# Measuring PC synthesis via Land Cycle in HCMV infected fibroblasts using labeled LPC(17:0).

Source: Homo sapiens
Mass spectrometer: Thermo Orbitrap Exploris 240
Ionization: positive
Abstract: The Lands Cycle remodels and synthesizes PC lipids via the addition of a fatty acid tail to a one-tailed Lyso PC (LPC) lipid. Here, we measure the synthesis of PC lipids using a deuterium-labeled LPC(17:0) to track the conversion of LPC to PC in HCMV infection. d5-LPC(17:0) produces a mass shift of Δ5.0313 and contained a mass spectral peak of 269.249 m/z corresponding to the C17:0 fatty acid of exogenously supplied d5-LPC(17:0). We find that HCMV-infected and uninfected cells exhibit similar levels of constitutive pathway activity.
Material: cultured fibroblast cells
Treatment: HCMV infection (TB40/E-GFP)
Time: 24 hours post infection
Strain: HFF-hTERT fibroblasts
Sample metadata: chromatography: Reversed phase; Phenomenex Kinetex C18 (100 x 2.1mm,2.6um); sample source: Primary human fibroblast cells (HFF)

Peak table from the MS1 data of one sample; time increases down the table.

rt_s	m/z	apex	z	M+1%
117	1068.2154	1.1e5	-	-
117	759.6618	1.0e5	-	-
117	305.1594	9.8e4	-	-
117	750.7120	9.3e4	-	-
117	237.1121	9.0e4	-	-
117	368.1354	8.3e4	-	-
117	1296.1565	7.8e4	-	-
117	542.5937	7.3e4	-	-
117	271.0787	7.1e4	-	-
117	766.6138	7.0e4	-	-
117	293.1747	6.7e4	-	-
117	602.5493	6.6e4	-	-
117	295.1903	6.4e4	-	-
117	258.8177	6.2e4	-	-
117	1288.2425	6.1e4	-	-
117	749.7506	6.0e4	-	-
117	1070.2122	5.7e4	-	-
117	662.5049	5.3e4	-	-
117	686.3209	5.2e4	-	-
118	563.3762	1.4e5	-	-
118	764.6170	1.4e5	-	-
118	209.1172	1.3e5	-	-
118	757.6644	1.2e5	-	-
118	600.5522	9.4e4	-	-
118	716.4691	9.3e4	-	-
118	763.5814	8.6e4	-	-
118	1066.2182	8.3e4	-	-
118	598.5551	7.1e4	-	-
118	756.7031	6.0e4	-	-
118	745.7568	5.7e4	-	-
118	209.0597	1.2e5	-	-
118	752.7092	1.1e5	-	-
118	747.7538	8.9e4	-	-
118	718.4664	7.9e4	-	-
118	327.0079	7.8e4	-	-
118	754.7063	7.5e4	-	-
118	429.0886	6.6e4	-	-
118	720.4631	6.5e4	-	-
118	329.0050	6.5e4	-	-
118	544.5908	6.4e4	-	-
118	778.4217	6.3e4	-	-
118	466.2588	6.2e4	-	-
118	251.1641	5.9e4	-	-
119	341.1957	5.1e5	-	-
119	285.1332	3.7e5	-	-
119	439.2850	3.4e5	1	21
119	323.1852	3.1e5	1	17
119	484.2882	2.1e5	1	26
119	397.2584	1.9e5	1	32
119	483.2918	1.3e5	-	-
119	281.1019	7.7e4	-	-
119	798.4153	7.4e4	-	-
119	656.5136	7.0e4	-	-
119	311.1294	6.4e4	-	-
119	404.2067	6.2e4	-	-
119	379.2478	5.8e4	-	-
120	560.4271	3.7e5	1	21
120	414.2850	3.1e5	1	28
120	658.5107	1.2e5	-	-
120	498.3636	1.1e5	-	-
120	498.3787	1.1e5	-	-
120	343.1153	8.9e4	-	-
120	478.3161	6.8e4	-	-
120	602.4279	6.3e4	-	-
120	524.3751	5.4e4	-	-
121	328.1446	2.9e5	1	13
121	819.3616	7.1e4	-	-
122	776.4248	6.3e4	-	-
122	714.4723	6.2e4	-	-
123	484.6353	6.4e4	-	-
123	435.2142	5.7e4	-	-
123	445.2368	2.3e5	1	24
124	484.3559	1.7e5	-	-
124	540.5968	5.8e4	-	-
125	541.3945	5.3e5	1	35
125	556.4052	9.3e4	-	-
125	661.4922	8.6e4	-	-
125	424.6797	7.1e4	-	-
125	223.0636	5.6e4	-	-
127	602.4470	2.4e5	1	36
127	489.2436	6.9e4	-	-
127	444.2403	5.6e4	-	-
128	660.4889	2.3e5	-	-
128	426.6766	6.2e4	-	-
128	295.1903	5.3e4	-	-
129	461.2106	5.6e4	-	-
130	366.7209	8.7e4	-	-
130	368.7180	6.9e4	-	-
131	364.7239	5.5e4	-	-
132	599.4363	2.1e5	1	34
132	273.0909	9.7e4	-	-
132	614.4469	5.4e4	1	59
132	619.4712	5.3e4	-	-
132	249.1825	6.0e5	-	-
132	308.7623	8.5e4	-	-
134	208.2060	9.8e4	1	19
135	250.1858	8.7e4	-	-
136	307.2478	2.0e5	-	-
136	718.5306	1.1e5	1	42
136	431.2192	5.9e4	-	-
136	285.0943	5.7e4	-	-
137	409.2374	7.1e4	-	-
138	657.4781	7.0e4	-	-
139	367.2380	5.5e5	1	25
139	209.1172	9.2e4	-	-
144	234.1619	8.8e4	-	-
145	265.1797	9.3e4	-	-
145	241.1774	6.5e4	-	-
146	322.1801	6.8e4	-	-
146	241.1582	5.4e4	-	-
150	265.1797	1.0e5	1	26
151	484.2542	2.5e5	-	-
152	221.1172	1.3e5	-	-
153	485.2575	5.9e4	-	-
155	776.5723	5.4e4	-	-
156	277.1798	1.9e5	-	-
156	516.2435	1.5e5	1	42
156	299.1616	9.4e4	1	25
160	238.1437	5.4e4	-	-
162	265.1798	6.3e4	-	-
171	237.1849	9.2e4	1	21
172	790.5881	3.7e5	1	44
172	390.1701	9.4e4	-	-
174	235.1692	2.1e5	-	-
176	200.2009	3.9e5	1	19
182	796.5410	5.2e4	1	49
183	345.1849	1.7e5	1	28
186	752.5149	7.1e4	1	52
187	708.4890	9.5e4	1	44
187	384.2074	7.0e4	-	-
188	361.2221	2.2e5	-	-
188	301.1409	9.2e4	-	-
188	259.1539	8.7e4	1	19
189	848.6295	1.6e5	1	45
190	383.2041	3.2e5	-	-
191	664.4630	1.4e5	1	39
193	620.4367	1.5e5	1	36
196	576.4106	1.8e5	1	26
196	332.3311	6.3e4	-	-
196	282.2791	5.3e4	-	-
199	532.3845	1.2e5	1	35
201	488.3582	7.8e4	-	-
202	399.2507	1.6e5	-	-
202	374.3629	5.2e4	-	-
203	444.3320	9.6e4	-	-
208	542.3242	7.9e4	-	-
211	400.3058	1.9e5	-	-
211	906.6711	6.3e4	-	-
211	356.2795	1.2e5	-	-
214	383.2793	7.6e4	-	-
239	330.3366	1.8e5	-	-
240	570.3190	9.6e4	1	39
242	403.2327	1.6e5	1	20
243	494.3241	1.3e5	-	-
243	286.3103	7.9e4	-	-
244	329.1594	6.2e4	1	24
244	491.3740	5.3e4	2	63
245	425.2146	1.6e5	1	28
248	964.7129	5.6e4	1	48
250	522.3189	1.1e5	-	-
253	568.3396	2.0e5	-	-
253	525.2781	1.1e5	-	-
253	570.2565	8.2e4	-	-
253	548.2747	1.6e5	-	-
253	520.3949	5.7e4	-	-
254	361.2737	1.4e5	1	36
254	566.3215	6.6e4	1	34
255	545.3431	2.9e5	1	18
255	569.3430	7.3e4	-	-
256	502.2928	6.5e5	1	27
256	526.2928	3.4e5	1	32
256	546.2566	2.0e5	1	29
256	385.2737	1.1e5	-	-
256	229.2355	6.3e4	-	-
256	549.2780	5.5e4	-	-
257	524.2747	3.3e5	-	-
257	520.3397	7.1e4	-	-
257	390.3578	1.9e5	-	-
259	372.1594	9.3e4	1	29
259	390.1701	5.4e4	-	-
260	554.2875	2.0e5	-	-
261	311.1793	1.0e5	1	32
262	596.3345	1.6e5	-	-
262	273.0909	1.5e5	-	-
262	530.2876	3.5e5	-	-
262	573.3378	2.4e5	1	21
262	316.1776	1.2e5	-	-
263	574.2513	1.5e5	1	26
263	548.3346	7.2e4	1	33
263	598.2514	5.9e4	-	-
264	389.2686	8.7e4	1	36
265	552.2696	2.0e5	1	36
265	531.2910	1.1e5	-	-
265	555.2909	6.0e4	-	-
265	595.3712	5.6e4	-	-
266	576.2694	9.6e4	-	-
267	298.3103	6.3e4	-	-
267	597.3378	5.9e4	-	-
267	315.1742	4.5e5	-	-
267	228.2321	3.4e5	-	-
267	400.3422	1.6e5	1	26
267	690.4570	6.6e4	1	50
267	387.2894	6.4e4	-	-
267	556.4416	5.7e4	-	-
267	223.0636	5.5e4	-	-
267	321.2398	5.4e4	-	-
267	549.4158	5.3e4	2	65
268	570.3552	1.9e5	1	34
268	528.3083	1.6e5	1	39
268	706.4517	6.8e4	1	62
268	572.2722	5.7e4	-	-
268	328.3209	5.4e4	-	-
269	896.4623	1.3e5	1	42
269	299.0616	7.0e4	-	-
269	484.3843	6.7e4	-	-
269	281.0510	5.4e4	-	-
269	468.3894	5.3e4	-	-
270	446.4203	9.2e4	1	28
271	550.2902	8.8e4	-	-
271	285.2423	1.3e5	-	-
271	580.3606	9.7e4	-	-
272	531.2716	5.9e4	-	-
273	546.3552	5.4e5	1	30
273	504.3082	2.2e5	1	33
273	336.3260	1.4e5	1	29
273	578.4366	9.7e4	2	63
273	363.2892	7.4e4	-	-
273	599.3535	6.2e4	-	-
273	380.3370	5.4e4	-	-
275	594.3763	1.8e5	1	39
275	325.2348	1.7e5	-	-
276	598.3501	1.2e5	-	-
276	403.3974	9.2e4	-	-
276	572.4365	9.0e4	-	-
276	339.2893	1.2e5	-	-
276	251.0467	1.1e5	-	-
276	556.3031	9.1e4	1	37
276	630.4783	6.9e4	-	-
276	253.0681	6.4e4	-	-
277	524.3345	3.7e5	1	37
277	608.3920	2.7e5	1	36
277	438.3788	8.9e4	-	-
277	394.3527	6.0e4	-	-
277	660.4888	5.9e4	-	-
277	377.3261	5.4e4	-	-
278	480.3083	3.4e5	1	29
278	402.3941	2.6e5	-	-
278	648.4231	2.3e5	1	39
278	518.3216	9.6e4	-	-
278	606.3763	8.7e4	1	36
278	291.0813	6.0e4	-	-
279	242.0715	1.4e5	-	-
279	426.3577	1.3e5	-	-
279	388.3421	6.3e4	-	-
279	908.5502	5.9e4	-	-
279	645.2981	5.7e4	-	-
280	213.0369	2.7e5	1	15
280	622.4075	2.6e5	-	-
280	620.3918	2.1e5	-	-
280	225.0368	9.8e4	-	-
280	288.9219	9.1e4	-	-
280	341.3049	8.2e4	-	-
280	319.2842	6.7e4	-	-
280	658.5096	6.0e4	-	-
281	583.3240	1.6e5	1	32
281	607.4575	1.1e5	2	48
281	601.3345	6.7e4	-	-
281	314.3417	6.2e5	1	24
281	623.3163	1.1e5	1	41
281	250.0862	8.7e4	1	29
281	524.3616	7.5e4	-	-
281	242.2478	7.2e4	-	-
282	352.3209	1.3e5	1	30
282	303.2317	1.0e5	1	24
282	586.4523	9.7e4	1	38
282	530.3239	9.4e4	-	-
282	572.3709	8.8e4	1	44
282	623.4109	8.6e4	-	-
282	367.2842	8.6e4	-	-
282	399.2506	5.5e4	-	-
283	574.3501	2.8e5	1	30
283	614.4834	7.2e4	-	-
283	642.3421	6.1e4	-	-
283	576.2671	5.7e4	-	-
283	232.0757	5.5e4	-	-
284	508.3032	1.5e5	1	36
285	552.2673	8.3e4	1	32
285	621.3952	6.7e4	-	-
285	532.3033	1.0e5	1	37
286	550.3502	5.0e5	1	31
286	634.4075	2.4e5	1	39
286	636.4782	1.1e5	2	58
287	636.4232	2.0e5	1	41
287	209.1172	1.9e5	-	-
287	666.4337	5.4e4	-	-
288	430.3890	6.3e4	-	-
288	263.2368	5.5e4	-	-
290	462.4152	1.0e5	-	-
290	355.2816	9.3e4	-	-
290	548.3709	8.7e4	-	-
290	702.3994	7.3e4	-	-
290	661.4915	7.4e4	-	-
290	258.2701	7.0e4	-	-
290	420.3320	6.9e4	-	-
292	344.3158	1.5e5	1	23
292	280.2634	8.4e4	1	25
292	665.4994	7.0e4	2	83
293	662.4388	2.1e5	-	-
293	698.4597	1.8e5	1	41
293	283.2630	1.4e5	1	24
294	515.3867	2.3e5	1	35
294	716.5512	5.8e4	-	-
295	390.3133	1.1e5	1	38
295	300.2895	7.1e4	-	-
295	660.4231	1.3e5	1	42
296	628.4989	6.8e4	-	-
296	308.2559	5.6e4	-	-
296	694.5198	5.2e4	2	65
296	672.4212	5.2e4	-	-
297	427.3029	1.5e5	-	-
297	724.4752	1.5e5	-	-
297	663.4423	9.6e4	-	-
297	480.3446	7.5e4	-	-
297	510.3553	5.7e4	-	-
298	268.2634	1.2e5	1	18
298	387.3105	6.8e4	-	-
298	380.3523	5.3e4	-	-
299	259.2419	2.1e5	1	25
299	667.4783	6.4e4	-	-
299	305.2474	3.0e5	1	26
299	679.4172	1.8e5	1	30
299	645.4652	1.2e5	1	42
299	758.5554	1.1e5	-	-
299	584.4729	8.9e4	-	-
299	372.1006	8.5e4	-	-
299	453.2246	7.0e4	-	-
299	701.4586	6.3e4	-	-
299	377.1958	5.8e4	-	-
299	405.2102	5.6e4	-	-
299	555.1756	5.3e4	-	-
300	500.3943	1.3e5	-	-
300	761.2183	1.1e5	-	-
300	678.4601	1.0e5	-	-
300	287.2368	9.4e4	-	-
300	725.4787	8.6e4	-	-
300	570.4572	8.5e4	-	-
300	482.3604	8.5e4	-	-
300	554.1757	7.6e4	-	-
300	654.4336	6.3e4	-	-
300	534.5048	6.3e4	-	-
301	257.2609	2.2e5	-	-
301	532.3395	1.8e5	1	44
301	475.2969	1.3e5	1	26
301	623.4521	9.8e4	2	74
301	497.2789	8.2e4	-	-
301	492.3234	8.0e4	-	-
301	606.4125	6.1e4	-	-
301	527.3001	5.2e4	-	-
302	428.3732	1.6e5	1	30
302	833.2398	1.3e5	1	63
302	540.4468	7.6e4	-	-
302	391.3208	6.9e4	-	-
303	677.4574	4.1e5	-	-
303	738.4250	3.0e5	1	36
303	659.2867	1.8e5	1	38
303	674.4384	1.4e5	1	45
303	574.3864	1.2e5	1	36
303	724.4094	1.0e5	-	-
303	526.4312	9.7e4	-	-
303	482.4049	7.5e4	-	-
303	601.9411	7.0e4	-	-
304	370.3032	2.3e5	-	-
304	622.4073	1.7e5	1	41
304	533.5013	1.6e5	-	-
304	554.3212	1.2e5	-	-
304	579.4261	1.0e5	2	62
304	314.3052	9.1e4	-	-
304	323.2555	8.7e4	-	-
304	513.4148	6.6e4	-	-
304	537.4031	6.0e4	-	-
304	354.3366	2.6e5	1	24
304	539.5507	2.1e5	1	36
304	326.3052	2.0e5	1	22
304	326.3416	1.1e5	-	-
304	572.4881	8.1e4	-	-
304	530.3213	7.7e4	-	-
304	508.3396	7.1e4	-	-
304	340.2157	6.1e4	-	-
304	694.4645	6.1e4	-	-
304	576.3032	5.3e4	-	-
305	376.3185	1.2e5	-	-
305	341.2684	1.1e5	-	-
305	400.3593	1.0e5	-	-
305	496.4206	7.1e4	-	-
305	228.9653	6.0e4	-	-
305	372.3108	5.9e4	-	-
306	336.3260	1.9e5	1	34
306	551.3705	9.4e4	1	48
306	557.4129	8.6e4	-	-
306	455.4569	8.1e4	-	-
